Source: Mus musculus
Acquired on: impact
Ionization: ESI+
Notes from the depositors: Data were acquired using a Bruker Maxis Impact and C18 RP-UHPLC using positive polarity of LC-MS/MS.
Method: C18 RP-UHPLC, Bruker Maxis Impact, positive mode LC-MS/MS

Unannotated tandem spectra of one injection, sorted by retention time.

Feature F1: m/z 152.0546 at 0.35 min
strong (>30%): 135.028 110.033
medium (5-30%): 152.054 136.031 134.046 128.043 107.035
weak (<5%): 111.034 109.050 93.006 92.048 80.024

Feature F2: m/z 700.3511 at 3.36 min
strong (>30%): 357.212
medium (5-30%): 569.256 358.215 344.143 231.060 226.117 203.137 155.079
weak (<5%): 700.350 682.338 570.251 498.217 470.294 456.172 441.196 438.157 410.163 359.216 354.165 341.141 339.202 316.150 311.207 298.135 279.128 260.157 244.128 227.121 203.065 198.122 172.105 156.084 132.100 127.083 86.095 70.064

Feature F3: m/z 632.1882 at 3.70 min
strong (>30%): 534.219
medium (5-30%): 553.236 552.230 536.220 535.222
weak (<5%): 554.231 538.216 537.223

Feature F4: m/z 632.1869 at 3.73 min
strong (>30%): 536.234
medium (5-30%): 554.245 538.237 537.236 534.219
weak (<5%): 555.245 552.233 535.221 518.225 500.212 462.263

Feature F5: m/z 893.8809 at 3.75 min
strong (>30%): 480.277 462.267
medium (5-30%): 499.292 498.288 481.281 464.269 463.270 337.251
weak (<5%): 517.301 516.299 500.290 482.278 465.269 352.155 338.254 319.240 227.142 208.062 126.020

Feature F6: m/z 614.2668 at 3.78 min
strong (>30%): 536.235 462.266 337.252
medium (5-30%): 537.238 520.271 518.221 502.258 500.213 484.249 480.276 464.269 463.271 395.255 338.252 319.242 227.142 148.002 126.021
weak (<5%): 554.240 538.277 538.239 521.272 503.260 501.225 498.289 485.254 482.245 481.741 481.282 481.240 377.246 352.154 320.249 227.177 208.061 199.145

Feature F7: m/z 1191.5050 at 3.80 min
strong (>30%): 498.288 480.277 462.267
medium (5-30%): 1112.551 1111.550 1032.597 1031.593 1014.585 1013.581 516.297 500.287 499.291 482.278 481.280 464.268 463.269 337.252
weak (<5%): 1191.505 1114.551 1113.553 1095.539 1094.544 1093.539 1033.597 1016.584 1015.586 996.573 995.571 596.253 518.302 517.300 501.292 465.269 338.254

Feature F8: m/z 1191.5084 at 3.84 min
strong (>30%): 498.287 480.277 462.266
medium (5-30%): 1111.549 1032.595 1031.594 1014.586 1013.581 516.298 499.291 482.278 481.280 464.268 463.269 337.251
weak (<5%): 1191.506 1113.551 1112.553 1095.545 1094.541 1093.539 1034.596 1033.595 1016.584 1015.585 996.572 995.572 596.257 518.297 517.301 500.288 483.280 465.270 338.255

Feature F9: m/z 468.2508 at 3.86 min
strong (>30%): 344.171
medium (5-30%): 468.249 345.175 343.161 285.160 284.145 271.135 121.094 110.068
weak (<5%): 151.071 102.066

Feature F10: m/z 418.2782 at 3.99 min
strong (>30%): 294.134
medium (5-30%): 400.268 382.256 295.137 249.132 230.175 212.165 120.079
weak (<5%): 418.273 416.265 383.261 235.121 231.175 229.157 213.166 195.133 194.152 184.126 182.156 177.124 173.130 170.115 149.134 147.115 135.115 125.094

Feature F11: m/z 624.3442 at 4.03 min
strong (>30%): 622.029
medium (5-30%): 540.006
weak (<5%): 591.318 558.017 541.007 477.987 475.991 468.247 467.239 466.232 455.985 415.970 413.977 393.969

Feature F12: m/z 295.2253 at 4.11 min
strong (>30%): 285.158 211.121 164.070 124.073
medium (5-30%): 286.160 283.140 271.143 270.133 269.126 226.141 225.137 224.131 222.122 212.128 151.111 136.073 126.089 125.080 110.058 108.078

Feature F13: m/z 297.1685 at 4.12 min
strong (>30%): 285.158 211.120 124.073
medium (5-30%): 286.162 284.149 283.144 272.149 271.143 270.135 269.121 265.129 239.152 226.141 225.133 224.129 212.127 180.099 166.090 164.067 136.072 126.088 125.077 110.057 83.085

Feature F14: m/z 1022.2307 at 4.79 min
strong (>30%): 373.272 355.262
medium (5-30%): 391.282 374.276 356.265 337.251
weak (<5%): 818.586 817.586 409.298 392.285 375.278 357.267 345.276 343.264 338.255 319.241 313.214 207.136 159.115

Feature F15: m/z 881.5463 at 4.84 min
strong (>30%): 373.272 355.262
medium (5-30%): 391.282 375.285 374.276 371.256 358.282 357.276 356.264 353.245 337.251
weak (<5%): 431.276 392.285 389.269 372.262 354.249 345.275 343.261 339.265 338.249 335.233 319.236 261.182 255.211 245.151 235.166 213.161 173.129 161.129 159.115 149.130 147.114 145.099

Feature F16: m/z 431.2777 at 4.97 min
strong (>30%): 431.277
medium (5-30%): 429.259 429.226 428.299 413.304 411.208 355.262 231.159 213.165 145.098 135.116 133.099 97.101 85.028

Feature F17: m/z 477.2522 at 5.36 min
strong (>30%): 450.259 449.256 431.247
medium (5-30%): 467.264 451.262 432.250 414.240 413.236 189.126 175.112 149.095
weak (<5%): 433.239 395.210 357.287 161.130 147.076 133.100

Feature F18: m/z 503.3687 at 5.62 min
strong (>30%): 503.370 501.355
medium (5-30%): 449.255
weak (<5%): 467.317 463.239 149.128

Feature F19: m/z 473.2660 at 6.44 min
strong (>30%): 433.234 313.273
medium (5-30%): 467.208 449.196 434.238 431.189 415.219 353.267 314.273 308.944 228.978 195.001 154.939 120.964
weak (<5%): 471.272 450.212 423.170 405.161 364.965 326.954 270.928 246.987 210.969 145.991 137.132

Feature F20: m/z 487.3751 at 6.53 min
strong (>30%): 487.375
medium (5-30%): 419.180 313.271
weak (<5%): 437.183 314.277 239.232 149.095

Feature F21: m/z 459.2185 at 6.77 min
strong (>30%): 292.298
medium (5-30%): 459.216 390.273 310.310 154.939 149.092 136.929
weak (<5%): 446.304 441.207 190.960 172.951 155.009 107.085 98.985 95.084 81.071

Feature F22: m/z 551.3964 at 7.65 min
strong (>30%): 374.758 374.256 337.203
medium (5-30%): 393.235 375.261 369.337 355.215 338.208 337.274 319.193 263.238 243.142 206.123 197.117 167.022 149.012 130.999 95.085
weak (<5%): 370.338 356.219 339.212 338.276 320.195 264.239 245.223 223.046 198.123 175.145 161.131 149.129 147.118 135.111 123.115 121.100 109.100 81.069

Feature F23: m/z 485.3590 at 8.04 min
strong (>30%): 485.358 321.276
medium (5-30%): 322.280
weak (<5%): 483.345 343.201 323.284 204.072 187.070 186.069

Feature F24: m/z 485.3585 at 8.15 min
strong (>30%): 485.360 483.382 321.276 187.034
medium (5-30%): 483.318 322.277 188.039
weak (<5%): 454.346

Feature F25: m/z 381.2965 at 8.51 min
strong (>30%): 381.297
medium (5-30%): 221.078 203.019 199.025 198.997 195.069 190.998 189.003 185.006 176.983 174.987 154.996 145.012 142.999 132.995 130.998
weak (<5%): 339.159 337.166 336.156 219.032 200.994 170.995 167.029 159.010 140.988

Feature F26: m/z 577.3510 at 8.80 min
strong (>30%): 577.350
medium (5-30%): 557.450 389.345

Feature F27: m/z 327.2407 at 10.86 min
strong (>30%): 261.892 256.887 251.908 243.883 238.877 235.895 233.899 230.884 230.865 228.892 220.867 215.887 210.882 148.959
medium (5-30%): 279.906 263.886 262.889 253.904 252.910 249.857 245.876 240.873 239.880 234.896 232.859 229.891 222.861 221.870 217.882 212.879 194.866 192.871 133.972 117.958 116.970 115.963

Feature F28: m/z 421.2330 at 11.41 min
strong (>30%): 353.677 352.677
medium (5-30%): 403.206 354.179 353.179 344.660 325.145 280.072 278.080 262.050 191.142 147.114
weak (<5%): 421.231 419.279 354.673 345.161 321.144 279.086 271.109 263.050 148.963 146.979 116.968
